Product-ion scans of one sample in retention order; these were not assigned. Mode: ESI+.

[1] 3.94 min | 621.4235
strong (over 15%) at m/z 74.0971, 183.1624.
weak (up to 15%) at m/z 185.1594, 147.1857.

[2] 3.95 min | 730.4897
strong (over 15%) at m/z 74.0971, 183.1625, 185.1596.
weak (up to 15%) at m/z 147.1857.

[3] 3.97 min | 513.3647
strong (over 15%) at m/z 116.0710, 74.0971, 72.0814, 70.0658, 86.0971, 218.9969.
weak (up to 15%) at m/z 303.3334, 229.1548, 57.0707, 453.2566.

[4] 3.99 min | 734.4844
strong (over 15%) at m/z 74.0971, 183.1624, 185.1596.
weak (up to 15%) at m/z 147.1856, 184.1651, 224.8213.

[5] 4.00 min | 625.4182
strong (over 15%) at m/z 74.0971, 185.1595, 183.1628.
weak (up to 15%) at m/z 70.0656, 147.1855, 221.0741, 229.1553, 184.1651.

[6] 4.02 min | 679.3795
strong (over 15%) at m/z 132.0553, 74.0971, 134.0521, 205.1449, 218.8357, 183.1623.
weak (up to 15%) at m/z 241.1198, 352.1838, 147.1860, 350.1850.

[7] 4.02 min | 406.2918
strong (over 15%) at m/z 74.0971, 75.1003.
weak (up to 15%) at m/z 144.0444, 275.0912, 303.3437, 145.0477, 404.3586, 263.1277, 303.3107, 103.9727.

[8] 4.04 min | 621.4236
strong (over 15%) at m/z 74.0971, 183.1624.
weak (up to 15%) at m/z 185.1594, 147.1856.

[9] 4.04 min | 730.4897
strong (over 15%) at m/z 74.0971, 183.1624, 185.1594.
weak (up to 15%) at m/z 147.1857, 292.2289.

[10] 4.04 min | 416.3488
strong (over 15%) at m/z 74.0971, 86.0971.
weak (up to 15%) at m/z 57.0707, 184.1707, 133.1018, 212.1652.

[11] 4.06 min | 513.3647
strong (over 15%) at m/z 74.0971, 70.0659, 229.1547, 215.1390.
weak (up to 15%) at m/z 221.7474, 75.1003, 278.1294, 57.0706, 166.8662, 69.9556.

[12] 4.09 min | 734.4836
strong (over 15%) at m/z 74.0971, 183.1625, 185.1594.
weak (up to 15%) at m/z 147.1855, 70.0658, 218.2225, 303.3274, 136.0759.

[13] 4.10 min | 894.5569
strong (over 15%) at m/z 183.1625, 74.0971, 217.2698, 185.1598, 403.2926, 147.1857.
weak (up to 15%) at m/z 401.2933, 294.2240, 303.3424, 292.2291.

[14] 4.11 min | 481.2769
strong (over 15%) at m/z 481.2774, 219.1792.
weak (up to 15%) at m/z 74.0969, 329.8009, 434.3842, 133.8606, 123.1651.

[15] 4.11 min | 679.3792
strong (over 15%) at m/z 132.0552, 74.0971, 205.1441, 183.1623.
weak (up to 15%) at m/z 134.0521, 352.1845, 241.1214, 243.1184, 350.1879, 96.0785.

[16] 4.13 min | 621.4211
strong (over 15%) at m/z 621.4183, 74.0971, 183.1624.
weak (up to 15%) at m/z 185.1591, 147.1855, 69.0446.

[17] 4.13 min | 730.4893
strong (over 15%) at m/z 74.0971, 183.1624, 185.1594.
weak (up to 15%) at m/z 147.1859, 292.2298.

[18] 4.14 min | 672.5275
strong (over 15%) at m/z 74.0971, 59.0500, 183.1624.
weak (up to 15%) at m/z 57.0706, 117.0915.

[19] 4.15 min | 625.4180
strong (over 15%) at m/z 74.0971, 185.1592, 183.1628.
weak (up to 15%) at m/z 221.8428, 147.1856, 355.6696.

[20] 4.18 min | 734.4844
strong (over 15%) at m/z 74.0971, 185.1596, 183.1625.
weak (up to 15%) at m/z 147.1858, 303.3329, 486.9656, 214.1757.

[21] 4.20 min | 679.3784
strong (over 15%) at m/z 132.0554, 74.0971, 183.1621, 241.1207, 134.0526, 205.1442.
weak (up to 15%) at m/z 303.3383, 96.0787, 147.1851, 350.1877.

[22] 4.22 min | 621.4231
strong (over 15%) at m/z 74.0971, 183.1624.
weak (up to 15%) at m/z 621.4188, 185.1593, 147.1857.

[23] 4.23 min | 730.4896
strong (over 15%) at m/z 74.0971, 183.1624, 185.1594.
weak (up to 15%) at m/z 147.1859, 218.2121.

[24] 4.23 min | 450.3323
strong (over 15%) at m/z 74.0971, 86.0972, 120.0810.
weak (up to 15%) at m/z 57.0706, 184.1694, 212.1644, 166.0869, 218.1525.

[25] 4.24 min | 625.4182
strong (over 15%) at m/z 74.0971, 185.1593, 183.1620.
weak (up to 15%) at m/z 70.0657, 147.1860.

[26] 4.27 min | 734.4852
strong (over 15%) at m/z 74.0971, 183.1627, 185.1596.
weak (up to 15%) at m/z 147.1857, 184.1645.

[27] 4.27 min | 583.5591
strong (over 15%) at m/z 296.2759, 114.0724, 57.0706, 71.0863, 583.5595.
weak (up to 15%) at m/z 270.2793, 85.1018, 295.2788.

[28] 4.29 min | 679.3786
strong (over 15%) at m/z 132.0552, 74.0970, 183.1624, 134.0523, 205.1441.
weak (up to 15%) at m/z 241.1213, 147.1856, 352.1817, 288.2897, 350.1861.

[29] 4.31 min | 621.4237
strong (over 15%) at m/z 74.0971, 183.1625.
weak (up to 15%) at m/z 185.1592, 147.1856.

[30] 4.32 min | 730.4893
strong (over 15%) at m/z 74.0971, 183.1624, 185.1594.
weak (up to 15%) at m/z 147.1858, 292.2279, 219.1724.

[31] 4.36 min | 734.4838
strong (over 15%) at m/z 74.0971, 185.1595, 183.1623, 147.1857.
weak (up to 15%) at m/z 221.7668.

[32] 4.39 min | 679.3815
strong (over 15%) at m/z 132.0550, 74.0971, 134.0524, 205.1448, 183.1632.
weak (up to 15%) at m/z 241.1211, 288.2905, 352.1849, 96.0786, 495.3429.

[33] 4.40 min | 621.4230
strong (over 15%) at m/z 74.0971, 183.1624.
weak (up to 15%) at m/z 185.1591, 147.1855.

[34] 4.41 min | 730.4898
strong (over 15%) at m/z 74.0971, 183.1624.
weak (up to 15%) at m/z 185.1593, 147.1856.

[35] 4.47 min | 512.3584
strong (over 15%) at m/z 74.0971, 183.1626, 336.1530.
weak (up to 15%) at m/z 185.1587, 147.1855, 472.0010, 362.8864.

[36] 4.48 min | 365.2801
strong (over 15%) at m/z 74.0971, 144.0445, 191.0854.
weak (up to 15%) at m/z 234.1275, 57.0707, 347.3060, 91.0545, 193.1004, 131.8822, 80.9483.

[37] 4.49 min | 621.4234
strong (over 15%) at m/z 74.0971, 183.1624.
weak (up to 15%) at m/z 185.1595, 147.1858.

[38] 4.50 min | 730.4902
strong (over 15%) at m/z 74.0971, 183.1624, 185.1592.
weak (up to 15%) at m/z 147.1856, 217.2357, 292.2266.

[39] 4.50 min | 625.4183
strong (over 15%) at m/z 74.0971, 185.1591, 183.1620.
weak (up to 15%) at m/z 147.1856, 57.0704, 303.3136.

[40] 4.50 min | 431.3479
strong (over 15%) at m/z 74.0971.
weak (up to 15%) at m/z 106.0501, 57.0706, 403.0919, 60.0451.

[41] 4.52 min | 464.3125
strong (over 15%) at m/z 74.0971.
weak (up to 15%) at m/z 57.0705, 232.1115, 120.0808, 64.0105.

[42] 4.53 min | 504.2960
strong (over 15%) at m/z 74.0971, 218.0272, 133.0652.
weak (up to 15%) at m/z 57.0706, 329.1656, 303.3386.

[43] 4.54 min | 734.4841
strong (over 15%) at m/z 74.0971, 185.1591, 183.1622, 147.1856.
weak (up to 15%) at m/z 303.3405, 303.3069.

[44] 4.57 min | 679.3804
strong (over 15%) at m/z 132.0552, 74.0970, 183.1630, 134.0518, 205.1443, 241.1206.
weak (up to 15%) at m/z 96.0788, 352.1833, 350.1860, 243.1163.

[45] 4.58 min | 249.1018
strong (over 15%) at m/z 249.1022, 189.0659, 105.0339.
weak (up to 15%) at m/z 118.0650.

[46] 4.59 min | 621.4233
strong (over 15%) at m/z 74.0971, 183.1623.
weak (up to 15%) at m/z 185.1591, 147.1858.

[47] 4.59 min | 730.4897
strong (over 15%) at m/z 74.0971, 183.1624, 185.1593.
weak (up to 15%) at m/z 147.1856, 217.2374, 292.2281.

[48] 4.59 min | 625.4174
strong (over 15%) at m/z 74.0971, 185.1591, 217.9718, 183.1630.
weak (up to 15%) at m/z 147.1860, 303.3159.

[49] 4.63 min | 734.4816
strong (over 15%) at m/z 74.0971, 185.1594, 183.1625.
weak (up to 15%) at m/z 147.1853, 303.3238, 59.0499, 554.0987, 545.3544, 641.9547, 723.9698.

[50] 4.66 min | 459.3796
strong (over 15%) at m/z 74.0971.
weak (up to 15%) at m/z 303.3282, 132.0551, 57.0705, 305.1458, 290.7192, 333.2151, 89.0243, 106.8500, 55.0679.

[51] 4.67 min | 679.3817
strong (over 15%) at m/z 132.0551, 74.0972, 183.1620, 134.0521.
weak (up to 15%) at m/z 205.1434, 241.1206, 350.1857, 243.1172, 96.0790, 299.2457.

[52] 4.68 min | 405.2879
strong (over 15%) at m/z 74.0971.
weak (up to 15%) at m/z 246.0916, 359.1761, 264.1023, 185.1594.

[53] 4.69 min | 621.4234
strong (over 15%) at m/z 74.0971, 183.1624.
weak (up to 15%) at m/z 185.1594, 147.1856.

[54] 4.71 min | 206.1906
strong (over 15%) at m/z 206.1904.
weak (up to 15%) at m/z 116.0531, 190.1591, 80.9483, 88.0220, 98.9145, 91.0547, 89.0325, 188.1062, 66.0564.

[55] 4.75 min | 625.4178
strong (over 15%) at m/z 74.0971, 217.8946, 185.1590, 183.1623.
weak (up to 15%) at m/z 188.8134, 303.3332.

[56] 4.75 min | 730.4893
strong (over 15%) at m/z 74.0971, 183.1625, 185.1596.
weak (up to 15%) at m/z 147.1855.

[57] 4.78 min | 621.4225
strong (over 15%) at m/z 74.0971, 183.1626.
weak (up to 15%) at m/z 185.1595, 147.1859, 219.9915.

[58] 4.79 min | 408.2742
strong (over 15%) at m/z 74.0971, 390.2610.
weak (up to 15%) at m/z 408.2728, 128.0322, 57.0705, 277.1543, 181.0965, 86.0967.

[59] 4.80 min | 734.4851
strong (over 15%) at m/z 74.0970, 183.1625, 185.1589.
weak (up to 15%) at m/z 147.1853, 303.3296, 59.0499, 405.2853, 292.1154, 77.9474.

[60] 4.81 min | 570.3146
strong (over 15%) at m/z 74.0971, 132.0551, 134.0518.
weak (up to 15%) at m/z 96.0787, 482.3998, 183.1628, 463.3385, 154.1984.

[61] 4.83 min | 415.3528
strong (over 15%) at m/z 74.0971, 119.0858.
weak (up to 15%) at m/z 57.0706, 133.0651, 90.0556.

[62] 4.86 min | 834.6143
strong (over 15%) at m/z 59.0499, 117.0913, 217.2460.
weak (up to 15%) at m/z 303.3364, 175.1329.

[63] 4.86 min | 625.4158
strong (over 15%) at m/z 74.0970, 185.1593, 183.1633.
weak (up to 15%) at m/z 147.1857, 238.2516, 391.9887, 160.0288, 417.0635, 246.9432, 183.1790.

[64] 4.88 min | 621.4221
strong (over 15%) at m/z 74.0971, 183.1624.
weak (up to 15%) at m/z 185.1597, 147.1859, 621.4135.

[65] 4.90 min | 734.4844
strong (over 15%) at m/z 74.0970, 183.1620, 185.1590.
weak (up to 15%) at m/z 80.9485, 147.1857, 253.0538, 59.0501, 587.0168, 201.9636, 258.0924.

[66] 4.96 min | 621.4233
strong (over 15%) at m/z 74.0971, 183.1625.
weak (up to 15%) at m/z 185.1596, 147.1855, 220.0193.

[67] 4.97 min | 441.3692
strong (over 15%) at m/z 74.0971, 219.0674, 57.0708.
weak (up to 15%) at m/z 368.0860, 303.3282, 422.2137, 99.0813, 90.0559, 109.9004, 63.8907.

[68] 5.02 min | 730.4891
strong (over 15%) at m/z 74.0971, 183.1625, 185.1594, 217.9556, 147.1858.
weak (up to 15%) at m/z 292.2274, 59.0498.

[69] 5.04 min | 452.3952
strong (over 15%) at m/z 74.0971.
weak (up to 15%) at m/z 57.0704, 300.7335, 297.2378, 80.9486, 305.8873.

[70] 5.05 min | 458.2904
strong (over 15%) at m/z 74.0971.
weak (up to 15%) at m/z 57.0706, 133.0650.

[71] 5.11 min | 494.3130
strong (over 15%) at m/z 341.2664, 74.0971, 218.1044.
weak (up to 15%) at m/z 303.3265, 57.0704, 337.4153, 373.1039, 287.9311, 344.9321.

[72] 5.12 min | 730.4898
strong (over 15%) at m/z 74.0971, 183.1622, 185.1592.
weak (up to 15%) at m/z 218.8888, 147.1850, 218.8642, 303.3332, 314.3112, 83.9882, 378.7498.

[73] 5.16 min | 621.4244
strong (over 15%) at m/z 74.0970, 183.1623.
weak (up to 15%) at m/z 185.1593, 147.1847, 163.1115.

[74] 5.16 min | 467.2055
strong (over 15%) at m/z 467.2045, 198.9648, 355.0797, 311.0900, 242.9549, 62.9824.
weak (up to 15%) at m/z 51.9106, 224.9435, 74.0973.

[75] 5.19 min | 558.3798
strong (over 15%) at m/z 74.0971.
weak (up to 15%) at m/z 133.1014, 57.0706.

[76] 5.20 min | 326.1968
strong (over 15%) at m/z 171.0140, 237.0973, 303.1804, 155.0191, 221.1023.
weak (up to 15%) at m/z 153.0036, 194.0298.

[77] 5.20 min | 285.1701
strong (over 15%) at m/z 171.0140, 155.0191, 237.0973.
weak (up to 15%) at m/z 153.0035, 221.1026, 194.0303.

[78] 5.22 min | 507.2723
strong (over 15%) at m/z 507.2690.
weak (up to 15%) at m/z 57.0342, 59.0497, 220.0733, 220.0977, 80.9484, 81.0310, 279.7144, 457.9774.

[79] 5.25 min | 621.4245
strong (over 15%) at m/z 74.0971, 183.1627.
weak (up to 15%) at m/z 185.1599, 147.1852, 303.3290, 388.2437.

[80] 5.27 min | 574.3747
strong (over 15%) at m/z 74.0971.
weak (up to 15%) at m/z 388.2440, 57.0707, 358.2314, 147.0801, 134.0516.

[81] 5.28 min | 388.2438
strong (over 15%) at m/z 62.9825, 388.2436, 358.2331.
weak (up to 15%) at m/z 340.2224, 370.2340.

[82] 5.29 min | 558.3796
strong (over 15%) at m/z 74.0971.
weak (up to 15%) at m/z 57.0706, 133.1014.

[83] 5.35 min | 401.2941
strong (over 15%) at m/z 74.0971.
weak (up to 15%) at m/z 183.1624.

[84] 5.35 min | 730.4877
strong (over 15%) at m/z 74.0971, 183.1624, 217.2719.
weak (up to 15%) at m/z 185.1593, 147.1859, 303.3297, 89.0602, 59.0499.

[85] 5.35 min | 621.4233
strong (over 15%) at m/z 74.0971, 183.1628.
weak (up to 15%) at m/z 185.1599, 147.1859, 621.4154, 70.0658, 59.0497.

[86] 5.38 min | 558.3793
strong (over 15%) at m/z 74.0971.
weak (up to 15%) at m/z 133.1014, 57.0706.

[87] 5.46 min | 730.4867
strong (over 15%) at m/z 74.0970, 183.1623, 185.1593.
weak (up to 15%) at m/z 147.1856, 59.0499, 292.2278.

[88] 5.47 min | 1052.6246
strong (over 15%) at m/z 1052.6235, 1034.6100, 710.4427.
weak (up to 15%) at m/z 289.1504, 369.1397, 670.4487, 365.2522, 286.1144, 498.2644, 453.2439.

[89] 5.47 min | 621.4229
strong (over 15%) at m/z 74.0971, 183.1624.
weak (up to 15%) at m/z 185.1594, 147.1857.

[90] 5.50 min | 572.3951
strong (over 15%) at m/z 74.0971, 132.0553, 134.0523.
weak (up to 15%) at m/z 59.0498, 57.0706, 133.1013, 96.0785.

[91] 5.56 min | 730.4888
strong (over 15%) at m/z 74.0971, 183.1624, 185.1593.
weak (up to 15%) at m/z 147.1857, 59.0499, 292.2285.

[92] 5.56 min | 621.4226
strong (over 15%) at m/z 74.0971, 183.1623.
weak (up to 15%) at m/z 185.1593, 147.1856, 59.0498.

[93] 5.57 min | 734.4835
strong (over 15%) at m/z 74.0971, 183.1624, 185.1593.
weak (up to 15%) at m/z 147.1855, 217.2296.

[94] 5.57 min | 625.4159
strong (over 15%) at m/z 74.0971, 185.1593, 183.1622.
weak (up to 15%) at m/z 59.0498, 147.1857.

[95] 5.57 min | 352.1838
strong (over 15%) at m/z 74.0971, 132.0552, 134.0524, 96.0790.
weak (up to 15%) at m/z 303.3148.

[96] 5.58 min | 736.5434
strong (over 15%) at m/z 74.0971.
weak (up to 15%) at m/z 185.1594, 57.0706, 495.2657, 183.1627, 439.2010.

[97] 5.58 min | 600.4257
strong (over 15%) at m/z 74.0971.
weak (up to 15%) at m/z 57.0706, 133.1013, 59.0498, 89.0602.

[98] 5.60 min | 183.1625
strong (over 15%) at m/z 74.0970, 113.9639, 131.9743.
weak (up to 15%) at m/z 159.9693, 57.0706, 118.9674, 100.9122.

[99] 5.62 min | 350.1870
strong (over 15%) at m/z 74.0970, 132.0551, 96.0789.

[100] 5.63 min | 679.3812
strong (over 15%) at m/z 132.0552, 74.0970, 183.1624, 134.0521.
weak (up to 15%) at m/z 205.1436, 241.1208, 96.0789, 352.1836, 350.1867, 243.1176.

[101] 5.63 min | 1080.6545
strong (over 15%) at m/z 1080.6553, 1062.6478, 738.4792, 365.2528, 698.4846, 369.1406.
weak (up to 15%) at m/z 453.2439, 289.1505, 286.1140, 498.2685.

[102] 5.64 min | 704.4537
strong (over 15%) at m/z 74.0971, 183.1626, 185.1593.
weak (up to 15%) at m/z 147.1853, 147.0801, 57.0704, 303.3091, 133.1008.

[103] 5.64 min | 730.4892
strong (over 15%) at m/z 74.0971, 183.1624, 185.1594.
weak (up to 15%) at m/z 147.1856, 292.2288.

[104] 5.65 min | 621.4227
strong (over 15%) at m/z 74.0971, 183.1624.
weak (up to 15%) at m/z 185.1595, 147.1857, 101.0601.

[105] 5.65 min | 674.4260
strong (over 15%) at m/z 74.0971, 183.1626, 217.2298, 59.0500, 185.1597.
weak (up to 15%) at m/z 303.3271, 147.1854, 57.0342, 463.6504, 217.0141.

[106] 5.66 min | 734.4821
strong (over 15%) at m/z 74.0971, 183.1624, 185.1595, 59.0499.
weak (up to 15%) at m/z 147.1857, 217.2422, 217.2688, 184.1657, 294.2249.

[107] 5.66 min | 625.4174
strong (over 15%) at m/z 74.0971, 185.1593, 183.1622.
weak (up to 15%) at m/z 147.1859, 59.0499.

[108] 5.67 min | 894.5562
strong (over 15%) at m/z 183.1624, 74.0971, 185.1595, 403.2905, 147.1853, 401.2937.
weak (up to 15%) at m/z 292.2284, 405.2866, 294.2250, 303.3412.

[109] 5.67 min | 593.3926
strong (over 15%) at m/z 74.0971, 183.1621.
weak (up to 15%) at m/z 303.3408, 185.1595, 303.3051, 212.8026, 110.8844, 147.1869.

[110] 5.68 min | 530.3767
strong (over 15%) at m/z 74.0971, 401.2251.
weak (up to 15%) at m/z 57.0706, 457.2855, 75.1001, 345.1614, 266.3336, 287.1192.

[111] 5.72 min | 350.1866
strong (over 15%) at m/z 74.0971, 132.0554, 96.0787.

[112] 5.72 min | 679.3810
strong (over 15%) at m/z 132.0552, 74.0971, 59.0499, 183.1621, 134.0522, 241.1208.
weak (up to 15%) at m/z 205.1441, 96.0788, 57.0342, 303.3260.

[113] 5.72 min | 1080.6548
strong (over 15%) at m/z 1080.6536, 1062.6427, 738.4724.
weak (up to 15%) at m/z 698.4847, 365.2525, 369.1385, 498.2682, 286.1140, 453.2464, 289.1509.

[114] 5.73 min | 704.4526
strong (over 15%) at m/z 74.0971, 183.1622, 59.0499.
weak (up to 15%) at m/z 220.2484, 147.0807, 57.0705, 185.1599, 220.2736, 121.9309, 133.1012.

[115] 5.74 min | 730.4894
strong (over 15%) at m/z 74.0971, 183.1625, 185.1593.
weak (up to 15%) at m/z 147.1857, 292.2287.

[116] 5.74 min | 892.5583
strong (over 15%) at m/z 183.1625, 74.0971, 401.2936.
weak (up to 15%) at m/z 147.1856, 185.1591, 403.2922, 292.2276, 303.3273.

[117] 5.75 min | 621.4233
strong (over 15%) at m/z 74.0971, 183.1624.
weak (up to 15%) at m/z 185.1596, 147.1857.

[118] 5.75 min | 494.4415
strong (over 15%) at m/z 74.0971, 217.2649, 217.2378.
weak (up to 15%) at m/z 57.0706, 303.3413.

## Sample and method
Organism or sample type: Bacillus subtilis
Run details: treatment: sulfadimethoxine
Data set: ChemProp2-Xenobiotic Metabolism
Repository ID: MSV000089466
